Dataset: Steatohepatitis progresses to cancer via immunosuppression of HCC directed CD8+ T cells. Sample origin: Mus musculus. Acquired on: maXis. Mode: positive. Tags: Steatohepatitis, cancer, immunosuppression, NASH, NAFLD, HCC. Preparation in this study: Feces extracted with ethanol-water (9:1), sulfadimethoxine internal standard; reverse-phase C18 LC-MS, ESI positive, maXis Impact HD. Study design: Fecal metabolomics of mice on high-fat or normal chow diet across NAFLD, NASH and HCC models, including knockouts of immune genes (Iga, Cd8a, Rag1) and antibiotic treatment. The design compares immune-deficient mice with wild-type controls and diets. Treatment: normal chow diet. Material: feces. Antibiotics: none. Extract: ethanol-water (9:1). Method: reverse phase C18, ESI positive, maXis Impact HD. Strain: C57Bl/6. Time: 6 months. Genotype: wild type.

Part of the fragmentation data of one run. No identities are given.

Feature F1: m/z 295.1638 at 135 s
85.0806(12)|86.0978(58)|110.0723(12)|112.0844(11)|129.1003(15)|132.0674(11)|136.0785(48)|145.0505(11)|150.0521(10)|157.1370(15)|159.0914(16)|168.1381(18)|194.0896(11)|218.1228(11)|219.0643(13)|222.1508(13)|232.1003(10)|243.1765(12)|265.0292(10)|265.1256(11)|275.1331(13)|278.1053(21)|280.7919(14)|288.1422(15)|293.1602(12)|293.1906(18)|293.3185(10)|295.1616(100)

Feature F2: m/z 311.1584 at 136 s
84.0828(1)|86.0977(2)|100.0211(2)|101.0573(2)|112.0403(2)|114.0667(2)|116.0686(1)|146.0265(3)|149.0710(3)|176.0816(1)|182.0567(1)|193.0955(6)|194.0930(1)|207.0997(1)|209.1293(2)|211.1087(8)|231.1114(2)|244.1574(1)|264.0907(2)|264.1374(1)|265.2491(1)|267.1424(1)|292.1177(1)|293.1687(2)|308.0829(1)|309.1132(2)|309.1753(7)|311.1588(100)

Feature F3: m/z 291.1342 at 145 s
84.0423(17)|84.0770(18)|86.0850(30)|86.0951(33)|110.0656(15)|129.1021(21)|140.0328(23)|146.0609(18)|150.0670(18)|169.0830(14)|172.0978(23)|183.0864(26)|195.0874(17)|200.0825(23)|214.1185(21)|235.1254(21)|244.0682(17)|244.1217(19)|245.0892(57)|246.0966(18)|267.1590(18)|272.1092(21)|272.1390(27)|272.1804(33)|285.6829(18)|289.1251(16)|289.1774(30)|291.1327(100)

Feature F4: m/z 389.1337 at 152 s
77.0102(10)|132.0983(15)|136.0401(27)|146.0630(18)|152.0734(11)|164.0349(58)|178.0471(14)|200.0701(17)|206.0485(10)|214.0694(17)|224.0541(100)|225.0566(25)|243.0591(13)|243.1184(12)|249.1270(12)|257.2600(10)|261.0913(11)|313.1890(11)|342.1146(10)|357.1264(15)|370.1466(12)|372.2123(12)|378.6948(10)|386.7548(12)|387.1146(12)|387.1566(13)|387.1984(20)|387.2307(16)

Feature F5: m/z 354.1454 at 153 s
79.0227(14)|86.0971(29)|120.0810(17)|127.0374(13)|129.1024(35)|134.0590(22)|140.0894(16)|146.0577(27)|149.0596(16)|152.0710(30)|156.0618(13)|159.1148(14)|173.0650(13)|174.0857(17)|197.1700(16)|200.1153(13)|221.0937(16)|239.1064(18)|260.1928(15)|264.1123(15)|271.0958(17)|281.1266(20)|299.1367(16)|312.1807(13)|338.1612(13)|352.1782(31)|352.2223(32)|354.1438(100)

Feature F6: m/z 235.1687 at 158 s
86.0972(23)|87.0783(10)|95.0871(9)|107.0846(8)|119.0841(22)|121.1030(15)|128.0697(9)|128.9920(10)|129.0947(9)|133.1027(26)|133.9633(10)|135.1100(14)|143.0340(9)|148.9686(9)|150.1139(9)|154.0652(12)|192.0631(10)|192.9788(13)|193.1212(10)|208.0601(11)|211.0463(9)|212.0877(10)|213.0898(8)|217.0515(10)|217.1610(15)|225.0722(9)|227.1474(10)|235.1685(100)

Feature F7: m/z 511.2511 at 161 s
84.0825(3)|120.0796(11)|188.0744(3)|267.1187(100)|268.1215(17)|269.1315(6)|279.1290(4)|279.1724(11)|301.0884(3)|508.2228(3)|508.6200(3)|509.2449(3)|509.2992(3)

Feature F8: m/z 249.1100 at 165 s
84.0807(9)|86.0993(7)|100.0872(4)|119.0846(4)|121.0643(4)|124.0533(4)|133.0996(4)|135.1172(3)|147.1112(4)|149.0090(3)|149.1297(3)|158.0183(4)|158.1365(4)|160.0751(3)|184.9223(4)|195.1330(8)|200.0604(4)|202.0499(4)|205.0804(4)|213.1440(11)|214.0819(4)|217.1442(4)|217.8787(3)|224.0345(4)|231.0802(4)|234.1239(5)|239.0549(4)|249.1084(100)

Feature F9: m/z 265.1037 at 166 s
121.0348(12)|121.0982(14)|122.1043(26)|123.0662(14)|124.0761(16)|127.0356(15)|127.0688(13)|132.0098(12)|157.0929(12)|159.1049(12)|159.1229(17)|165.0506(17)|178.0410(13)|181.1022(16)|181.8032(21)|184.0709(14)|184.1522(13)|202.0776(13)|218.1208(18)|222.1126(15)|224.1011(19)|228.1237(18)|241.1436(13)|246.2028(13)|248.8460(17)|253.1149(13)|263.1685(14)|265.1013(100)

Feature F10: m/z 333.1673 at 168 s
110.0606(16)|125.0611(14)|137.0344(15)|146.0614(35)|155.0593(13)|158.0296(17)|158.9745(23)|196.1109(17)|202.0661(14)|231.0725(20)|245.0977(23)|247.1437(15)|258.1453(20)|266.0736(15)|267.0850(16)|285.0670(17)|287.1423(25)|291.1393(29)|299.1551(17)|302.1184(26)|313.1226(21)|315.1622(18)|315.2052(19)|318.0963(19)|331.1051(15)|331.1596(43)|331.2002(22)|333.1633(100)

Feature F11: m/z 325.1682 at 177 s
86.0986(12)|114.0877(6)|116.0737(10)|123.1216(10)|126.0903(6)|164.1123(10)|175.1053(7)|193.0969(6)|217.1145(6)|219.1172(9)|223.1699(5)|229.0883(9)|261.1371(8)|263.0632(11)|263.1630(100)|264.1627(18)|288.9901(5)|293.0904(5)|293.1570(6)|305.0750(11)|305.6980(5)|306.0132(5)|306.2037(8)|307.1472(50)|308.1448(8)|310.2013(8)|323.1469(10)|323.1904(13)

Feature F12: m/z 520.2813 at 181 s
86.0970(27)|95.0487(12)|110.0724(13)|120.0793(19)|136.0768(13)|206.1206(48)|207.1210(21)|211.1415(22)|215.1368(17)|227.1788(17)|239.1426(16)|257.1453(12)|260.1662(17)|271.0620(14)|320.1113(12)|328.1082(12)|369.1754(12)|388.1375(14)|425.2445(13)|500.2410(16)|517.2002(12)|517.2496(21)|517.2934(19)|518.1813(16)|518.2175(17)|518.2537(18)|518.2988(13)|520.2809(100)
